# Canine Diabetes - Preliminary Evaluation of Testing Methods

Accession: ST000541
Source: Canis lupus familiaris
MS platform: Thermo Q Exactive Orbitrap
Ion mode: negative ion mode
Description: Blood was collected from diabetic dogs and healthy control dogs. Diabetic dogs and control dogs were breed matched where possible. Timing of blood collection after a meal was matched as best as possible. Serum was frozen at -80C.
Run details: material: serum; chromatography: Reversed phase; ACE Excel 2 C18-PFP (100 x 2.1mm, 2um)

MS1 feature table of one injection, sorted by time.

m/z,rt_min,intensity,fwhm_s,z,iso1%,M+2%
339.1995,14.90,1.6e5,24,-,-,-
155.8656,14.90,1.2e5,46,-,-,-
99.9254,14.91,3.4e5,10,-,-,-
112.9987,14.92,1.1e5,56,-,-,-
116.9636,14.96,1.3e5,9,-,-,-
554.3825,14.96,9.2e4,7,-,-,-
145.0518,14.97,6.6e5,5,1,7,-
130.0410,14.97,4.9e5,7,1,7,6
92.0250,14.97,4.4e5,20,-,-,-
122.0360,14.97,4.3e5,1,1,5,-
136.0515,14.97,3.7e5,7,-,-,-
163.0625,14.97,3.5e5,1,-,-,-
132.0567,14.97,3.1e5,5,1,6,-
157.0518,14.97,2.5e5,7,-,-,-
118.0409,14.97,2.4e5,7,-,-,-
148.0516,14.97,2.3e5,5,-,-,-
107.0250,14.97,2.1e5,1,-,-,-
108.0201,14.97,2.0e5,1,-,-,-
90.0093,14.97,1.9e5,1,-,-,-
117.0204,14.97,1.9e5,7,-,-,-
171.0675,14.97,1.6e5,5,1,12,-
159.0675,14.97,1.6e5,6,-,-,-
104.0252,14.97,1.5e5,3,-,-,-
149.0467,14.97,1.5e5,7,-,-,-
175.0624,14.97,1.4e5,1,-,-,-
186.0785,14.97,1.4e5,1,-,-,-
138.0672,14.97,1.4e5,3,-,-,-
150.0671,14.97,1.3e5,5,-,-,-
147.0674,14.97,1.3e5,1,-,-,-
134.0724,14.97,1.1e5,5,-,-,-
164.0465,14.97,9.6e4,1,-,-,-
140.0467,14.97,9.1e4,5,-,-,-
120.0203,14.97,8.6e4,1,-,-,-
198.0784,14.97,8.1e4,3,-,-,-
80.0249,15.04,8.8e4,9,-,-,-
99.9254,15.04,3.1e5,9,-,-,-
199.8508,15.05,1.5e5,108,-,-,-
153.8684,15.05,1.8e5,46,-,-,-
830.5915,15.06,4.7e5,140,-,-,-
90.0094,15.07,1.9e5,2,-,-,-
104.0252,15.07,1.5e5,5,-,-,-
826.5603,15.07,4.3e5,93,-,-,-
271.2278,15.09,1.8e5,3,1,15,-
874.4894,15.12,8.8e4,95,-,-,-
269.2120,15.13,9.1e4,2,-,-,-
686.0745,15.15,3.6e5,2,1,30,37
758.0051,15.15,1.6e5,2,1,33,41
786.0001,15.15,1.3e5,2,1,48,48
542.0692,15.15,1.2e5,2,1,22,28
640.0688,15.15,1.0e5,2,1,25,35
694.4299,15.16,9.5e4,9,1,50,-
588.0763,15.16,8.6e4,3,1,27,44
99.9254,15.20,3.3e5,6,-,-,-
147.0675,15.20,1.8e5,5,-,-,-
134.0724,15.20,1.4e5,5,-,-,-
198.0783,15.20,1.2e5,7,-,-,-
82.0294,15.20,8.9e4,4,-,-,-
141.0206,15.20,8.6e4,1,-,-,-
121.0406,15.20,8.2e4,6,-,-,-
90.0093,15.21,1.8e5,5,-,-,-
827.5639,15.22,2.3e5,90,-,-,-
116.9618,15.22,1.6e5,44,-,-,-
155.0363,15.22,1.1e5,2,-,-,-
98.9389,15.23,2.2e5,42,-,-,-
116.8948,15.24,1.6e5,44,-,-,-
582.3773,15.24,2.4e5,6,1,34,-
90.0093,15.28,2.2e5,2,-,-,-
802.5602,15.30,6.3e5,139,-,-,-
90.0093,15.31,2.5e5,1,-,-,-
150.0671,15.31,1.5e5,4,-,-,-
125.0358,15.31,1.1e5,6,-,-,-
144.0566,15.31,9.7e4,3,-,-,-
121.0406,15.31,9.1e4,3,-,-,-
140.0467,15.31,8.6e4,3,-,-,-
832.6053,15.32,2.5e5,139,-,-,-
118.9233,15.32,9.2e4,2,-,-,-
301.2171,15.32,1.7e5,2,-,-,-
99.9254,15.33,3.2e5,9,-,-,-
831.5950,15.35,2.5e5,139,-,-,-
80.0249,15.35,8.0e4,1,-,-,-
666.3985,15.37,1.8e5,10,-,-,-
803.5638,15.38,3.0e5,135,-,-,-
117.0601,15.39,8.1e4,3,-,-,-
116.7955,15.40,8.4e4,2,-,-,-
116.9633,15.40,1.5e5,2,-,-,-
133.0407,15.41,7.9e4,4,-,-,-
116.9616,15.42,1.5e5,7,-,-,-
171.0675,15.42,2.1e5,4,-,-,-
159.0675,15.42,2.1e5,3,1,6,-
198.0784,15.42,1.1e5,3,-,-,-
121.0406,15.42,1.0e5,3,-,-,-
202.0733,15.42,8.4e4,3,-,-,-
210.0784,15.42,8.1e4,2,-,-,-
130.0410,15.42,6.1e5,6,-,-,-
120.0566,15.42,5.0e5,3,1,7,-
122.0360,15.42,4.7e5,3,-,-,-
132.0567,15.42,4.1e5,3,1,8,-
163.0625,15.42,3.6e5,6,1,6,-
136.0515,15.42,3.6e5,3,-,-,-
157.0518,15.42,3.4e5,4,1,9,-
124.0516,15.42,3.1e5,4,1,5,-
148.0516,15.42,2.8e5,3,-,-,-
133.0520,15.42,2.8e5,8,-,-,-
118.0409,15.42,2.6e5,6,-,-,-
121.0520,15.42,2.5e5,4,-,-,-
205.9661,15.42,2.4e5,4,-,-,-
90.0093,15.42,2.2e5,2,-,-,-
186.0784,15.42,1.9e5,2,-,-,-
147.0675,15.42,1.9e5,2,1,6,-
108.0202,15.42,1.7e5,5,-,-,-
104.0252,15.42,1.7e5,2,-,-,-
175.0624,15.42,1.5e5,3,-,-,-
172.0628,15.42,1.5e5,3,-,-,-
134.0724,15.42,1.4e5,3,-,-,-
150.0671,15.42,1.4e5,5,-,-,-
138.0671,15.42,1.3e5,3,-,-,-
155.0364,15.42,1.2e5,3,-,-,-
184.0627,15.42,1.2e5,3,-,-,-
164.0466,15.42,1.1e5,3,-,-,-
162.0673,15.42,9.6e4,3,-,-,-
177.0781,15.42,9.5e4,2,-,-,-
144.0566,15.42,9.4e4,3,-,-,-
173.0829,15.42,9.4e4,3,-,-,-
187.0624,15.42,8.8e4,3,-,-,-
191.0574,15.42,8.8e4,3,-,-,-
189.0780,15.42,8.0e4,3,-,-,-
135.0678,15.42,7.8e4,3,-,-,-
220.1467,15.44,9.1e4,3,-,-,-
116.8956,15.46,1.7e5,3,-,-,-
377.1425,15.46,1.3e5,2,1,33,-
277.2170,15.46,2.3e5,2,1,21,-
425.1478,15.46,1.2e5,3,1,26,47
660.0510,15.49,3.1e5,3,1,31,63
759.9783,15.49,2.1e5,3,1,46,-
742.0103,15.50,5.8e5,3,1,41,44
687.0696,15.50,1.4e5,3,-,-,-
184.0628,15.50,1.0e5,1,-,-,-
738.0675,15.50,1.9e5,3,1,37,-
162.0673,15.50,9.2e4,2,-,-,-
112.9987,15.51,9.6e4,15,-,-,-
508.9709,15.51,8.4e4,2,-,-,-
761.9754,15.51,1.4e5,4,-,-,-
116.9638,15.52,1.2e5,2,-,-,-
116.8946,15.53,1.5e5,4,-,-,-
277.2171,15.54,1.2e5,2,1,18,-
99.9254,15.54,3.1e5,4,-,-,-
82.0293,15.55,9.9e4,6,-,-,-
135.0677,15.55,8.9e4,3,-,-,-
99.9254,15.56,3.1e5,2,-,-,-
509.1240,15.57,1.4e5,87,-,-,-
121.0405,15.59,1.1e5,1,-,-,-
141.0207,15.59,8.3e4,2,-,-,-
99.9253,15.59,2.9e5,1,-,-,-
804.5700,15.61,1.3e5,139,-,-,-
98.9389,15.61,2.2e5,11,-,-,-
185.9160,15.63,1.1e5,137,-,-,-
118.9233,15.63,9.2e4,5,-,-,-
99.9254,15.65,3.1e5,3,-,-,-
313.0784,15.66,2.3e5,4,1,34,19
239.0594,15.66,5.0e5,3,-,-,-
170.0471,15.67,7.8e4,3,-,-,-
240.0598,15.68,8.3e4,3,-,-,-
107.0250,15.68,2.1e5,3,-,-,-
186.0784,15.68,1.8e5,2,-,-,-
105.0455,15.68,1.1e5,3,-,-,-
198.0784,15.68,1.0e5,3,-,-,-
140.0467,15.68,8.8e4,2,-,-,-
189.0781,15.68,8.7e4,2,-,-,-
110.0359,15.68,4.4e5,3,-,-,-
90.0094,15.68,4.0e5,1,-,-,-
117.0204,15.68,3.2e5,4,-,-,-
134.0360,15.68,2.9e5,4,-,-,-
108.0202,15.68,2.2e5,2,-,-,-
104.0252,15.68,2.1e5,2,-,-,-
159.0675,15.68,2.0e5,3,-,-,-
91.0298,15.68,1.9e5,3,-,-,-
147.0675,15.68,1.8e5,3,-,-,-
149.0467,15.68,1.7e5,4,-,-,-
95.0248,15.68,1.6e5,1,-,-,-
150.0671,15.68,1.5e5,2,-,-,-
123.0564,15.68,1.5e5,3,-,-,-
175.0624,15.68,1.3e5,2,-,-,-
184.0628,15.68,1.1e5,4,-,-,-
155.0364,15.68,1.0e5,3,-,-,-
158.0471,15.68,1.0e5,3,-,-,-
80.0249,15.68,1.0e5,2,-,-,-
144.0566,15.68,1.0e5,3,-,-,-
82.0294,15.68,9.7e4,2,-,-,-
121.0406,15.68,9.0e4,2,-,-,-
177.0781,15.68,8.8e4,3,-,-,-
97.0405,15.68,8.4e4,2,-,-,-
93.0092,15.68,7.9e4,2,-,-,-
135.0677,15.68,7.8e4,4,-,-,-
173.0830,15.69,9.1e4,2,-,-,-
202.0732,15.69,8.5e4,2,-,-,-
99.9253,15.70,3.2e5,2,-,-,-
141.0208,15.70,8.2e4,3,-,-,-
90.0093,15.71,2.6e5,2,-,-,-
98.9389,15.73,2.4e5,8,-,-,-
833.6095,15.73,1.3e5,137,-,-,-
327.2327,15.74,3.9e5,3,1,24,-
99.9254,15.74,3.3e5,7,-,-,-
116.7953,15.75,8.2e4,3,-,-,-
117.0600,15.75,9.1e4,2,-,-,-
118.9233,15.78,8.4e4,3,-,-,-
98.9389,15.82,2.3e5,21,-,-,-
184.0628,15.82,1.1e5,3,-,-,-
116.9638,15.82,1.2e5,2,-,-,-
99.9254,15.83,3.0e5,2,-,-,-
116.8950,15.83,1.6e5,24,-,-,-
141.0207,15.85,9.6e4,1,-,-,-
107.0441,15.88,5.8e5,7,-,-,-
159.0675,15.88,2.4e5,1,-,-,-
171.0675,15.88,2.4e5,2,1,10,-
107.0250,15.88,2.2e5,7,-,-,-
147.0675,15.88,1.9e5,3,-,-,-
158.0471,15.88,1.5e5,2,-,-,-
155.0364,15.88,1.4e5,1,-,-,-
119.0249,15.88,1.0e5,2,-,-,-
187.0624,15.88,9.9e4,1,-,-,-
177.0781,15.88,9.6e4,3,-,-,-
144.0566,15.88,9.6e4,3,-,-,-
173.0467,15.88,8.6e4,1,-,-,-
196.0627,15.88,8.4e4,1,-,-,-
82.0293,15.88,8.2e4,10,-,-,-
182.0472,15.88,8.1e4,1,-,-,-
202.0732,15.88,7.9e4,3,-,-,-
189.0783,15.88,7.8e4,1,-,-,-
596.3932,15.90,1.0e5,7,-,-,-
90.0093,15.92,2.2e5,8,-,-,-
123.0564,15.95,1.6e5,9,-,-,-
143.0363,15.95,1.6e5,9,-,-,-
175.0624,15.95,1.5e5,2,-,-,-
134.0724,15.95,1.5e5,2,-,-,-
150.0671,15.95,1.4e5,3,-,-,-
138.0672,15.95,1.3e5,6,-,-,-
198.0782,15.95,1.2e5,1,-,-,-
155.0363,15.95,1.1e5,3,-,-,-
191.0573,15.95,1.1e5,6,-,-,-
164.0466,15.95,1.1e5,2,-,-,-
184.0628,15.95,1.0e5,3,-,-,-
121.0406,15.95,9.1e4,4,-,-,-
135.0677,15.95,9.0e4,1,-,-,-
202.0733,15.95,8.7e4,2,-,-,-
173.0829,15.95,8.5e4,3,-,-,-
169.0519,15.95,8.5e4,3,-,-,-
187.0624,15.95,8.5e4,2,-,-,-
162.0673,15.95,8.2e4,4,-,-,-
117.0602,15.96,7.9e4,4,-,-,-
116.7952,15.96,8.9e4,3,-,-,-
99.9253,15.97,3.3e5,2,-,-,-
257.8454,15.97,1.1e5,133,-,-,-
349.2381,15.97,1.3e5,3,1,26,-
371.2200,15.98,2.5e5,3,-,-,-
403.1580,15.98,2.4e5,3,1,30,5
451.1634,15.98,1.8e5,3,1,24,40
118.9233,15.98,1.5e5,11,-,-,-
445.3321,15.98,1.0e5,4,-,-,-
80.0249,16.00,8.4e4,5,-,-,-
112.9987,16.01,9.1e4,7,-,-,-
120.0566,16.02,6.5e5,1,1,7,-
122.0360,16.02,5.7e5,2,-,-,-
132.0567,16.02,5.1e5,1,-,-,-
157.0518,16.02,4.5e5,1,1,8,-
136.0515,16.02,4.4e5,2,-,-,-
117.0204,16.02,4.0e5,1,-,-,-
134.0360,16.02,3.7e5,2,-,-,-
148.0516,16.02,3.6e5,1,-,-,-
118.0409,16.02,3.6e5,3,1,4,-
159.0675,16.02,2.9e5,1,-,-,-
186.0784,16.02,2.6e5,1,-,-,-
205.9661,16.02,2.6e5,4,1,12,-
147.0675,16.02,2.3e5,1,-,-,-
104.0252,16.02,2.1e5,1,-,-,-
108.0202,16.02,2.1e5,5,-,-,-
172.0629,16.02,2.1e5,1,-,-,-
175.0624,16.02,1.9e5,1,-,-,-
149.0467,16.02,1.8e5,5,-,-,-
155.0363,16.02,1.6e5,1,-,-,-
198.0783,16.02,1.6e5,1,-,-,-
184.0627,16.02,1.5e5,1,-,-,-
144.0567,16.02,1.4e5,1,-,-,-
141.0207,16.02,1.3e5,1,-,-,-
177.0782,16.02,1.3e5,1,-,-,-
191.0573,16.02,1.2e5,1,-,-,-
125.0358,16.02,1.2e5,4,-,-,-
189.0781,16.02,1.2e5,1,-,-,-
135.0677,16.02,1.1e5,1,-,-,-
161.0831,16.02,1.1e5,1,-,-,-
202.0732,16.02,1.1e5,1,-,-,-
187.0624,16.02,1.1e5,1,-,-,-
173.0468,16.02,1.0e5,1,-,-,-
169.0519,16.02,1.0e5,1,-,-,-
121.0406,16.02,1.0e5,1,-,-,-
182.0472,16.02,9.5e4,1,-,-,-
194.9735,16.02,9.4e4,2,-,-,-
108.0566,16.02,9.3e4,2,-,-,-
146.0360,16.02,9.1e4,2,-,-,-
196.0627,16.02,9.1e4,1,-,-,-
173.0830,16.02,9.1e4,2,-,-,-
160.0517,16.02,8.8e4,2,-,-,-
170.0471,16.02,8.7e4,1,-,-,-
132.0204,16.02,8.5e4,1,-,-,-
160.0628,16.02,8.5e4,2,-,-,-
210.0784,16.02,8.5e4,1,-,-,-
135.0311,16.02,8.3e4,4,-,-,-
225.0892,16.02,8.3e4,1,-,-,-
147.0310,16.02,8.1e4,1,-,-,-
256.8462,16.03,4.4e5,136,-,-,-
99.9253,16.03,3.3e5,4,-,-,-
220.8489,16.03,1.4e5,90,-,-,-
174.8635,16.03,1.2e5,90,-,-,-
90.9331,16.03,9.2e4,45,-,-,-
92.0250,16.03,5.4e5,26,-,-,-
90.0093,16.03,2.2e5,5,-,-,-
260.9160,16.04,1.6e5,89,-,-,-
116.8958,16.05,1.5e5,6,-,-,-
262.9112,16.06,7.8e4,12,-,-,-
856.6056,16.08,1.1e5,136,-,-,-
286.8408,16.08,8.4e4,14,-,-,-
170.0471,16.10,9.7e4,2,-,-,-
182.0473,16.10,7.8e4,2,-,-,-
91.0297,16.11,1.5e5,4,-,-,-
155.0364,16.11,1.3e5,2,-,-,-
141.0208,16.11,8.7e4,2,-,-,-
162.0673,16.11,8.7e4,2,-,-,-
135.0677,16.11,8.2e4,2,-,-,-
90.0093,16.11,2.6e5,2,-,-,-
159.0675,16.11,2.2e5,2,-,-,-
198.0783,16.11,9.9e4,2,-,-,-
121.0406,16.11,9.5e4,2,-,-,-
164.0466,16.11,9.5e4,2,-,-,-
189.0781,16.11,9.4e4,2,-,-,-
202.0732,16.11,8.3e4,2,-,-,-
187.0623,16.11,7.9e4,2,-,-,-
329.2486,16.12,2.2e5,3,1,23,-
98.9389,16.14,2.3e5,1,-,-,-
186.0784,16.14,2.1e5,1,-,-,-
184.0627,16.14,1.2e5,2,-,-,-
202.0733,16.14,1.1e5,1,-,-,-
187.0624,16.14,1.0e5,1,-,-,-
141.0207,16.14,9.5e4,1,-,-,-
170.0472,16.14,9.5e4,1,-,-,-
210.0786,16.14,9.1e4,1,-,-,-
196.0626,16.14,8.5e4,1,-,-,-
160.0516,16.14,8.0e4,1,-,-,-
855.5943,16.15,8.6e4,130,-,-,-
91.0298,16.18,1.8e5,10,-,-,-
112.9988,16.20,9.5e4,6,-,-,-
252.9032,16.20,1.1e5,102,-,-,-
427.1633,16.21,3.3e5,5,1,26,-
137.8918,16.21,2.0e5,6,-,-,-
119.9242,16.21,1.6e5,4,-,-,-
162.9310,16.21,4.7e5,5,-,-,-
132.9003,16.21,2.8e5,7,-,-,-
80.0249,16.21,9.7e4,1,-,-,-
99.9254,16.22,3.5e5,15,-,-,-
194.9057,16.22,3.1e5,11,-,-,-
398.1318,16.22,1.9e5,3,1,34,38
196.9017,16.22,1.0e5,4,-,-,-
135.8947,16.22,6.7e5,6,-,-,-
347.2202,16.22,1.9e5,3,1,22,-
377.1632,16.22,1.3e5,3,1,21,-
238.9130,16.22,8.0e4,4,-,-,-
122.0360,16.23,4.7e5,6,1,7,-
163.0625,16.23,4.6e5,3,-,-,-
132.0567,16.23,4.5e5,3,-,-,-
157.0519,16.23,3.5e5,9,-,-,-
134.0360,16.23,3.5e5,6,1,7,-
121.0520,16.23,3.4e5,4,-,-,-
133.0520,16.23,3.3e5,11,1,7,17
148.0516,16.23,3.1e5,4,-,-,-
123.9020,16.23,2.8e5,8,-,-,-
159.0675,16.23,2.6e5,4,-,-,-
325.2382,16.23,2.5e5,3,1,22,-
98.9389,16.23,2.4e5,27,-,-,-
171.0675,16.23,2.4e5,6,-,-,-
108.0202,16.23,2.1e5,4,-,-,-
147.0675,16.23,2.1e5,2,-,-,-
149.0467,16.23,1.9e5,6,-,-,-
161.0464,16.23,1.7e5,7,-,-,-
125.9000,16.23,1.6e5,21,-,-,-
172.0629,16.23,1.6e5,4,-,-,-
134.0724,16.23,1.3e5,5,-,-,-
155.0364,16.23,1.3e5,2,-,-,-
144.0566,16.23,1.3e5,2,-,-,-
198.0783,16.23,1.2e5,3,-,-,-
415.2077,16.23,1.1e5,3,-,-,-
125.0358,16.23,1.0e5,8,-,-,-
187.0624,16.23,9.8e4,3,-,-,-
162.0674,16.23,9.3e4,2,-,-,-
169.0519,16.23,9.1e4,3,-,-,-
210.0783,16.23,8.7e4,2,-,-,-
160.0516,16.23,8.7e4,2,-,-,-
216.0889,16.23,8.3e4,2,-,-,-
140.0467,16.23,8.2e4,3,-,-,-
182.0472,16.23,7.9e4,2,-,-,-
661.3983,16.23,1.7e5,3,1,41,48
473.2824,16.23,1.5e5,6,1,29,-
90.0093,16.23,2.5e5,2,-,-,-
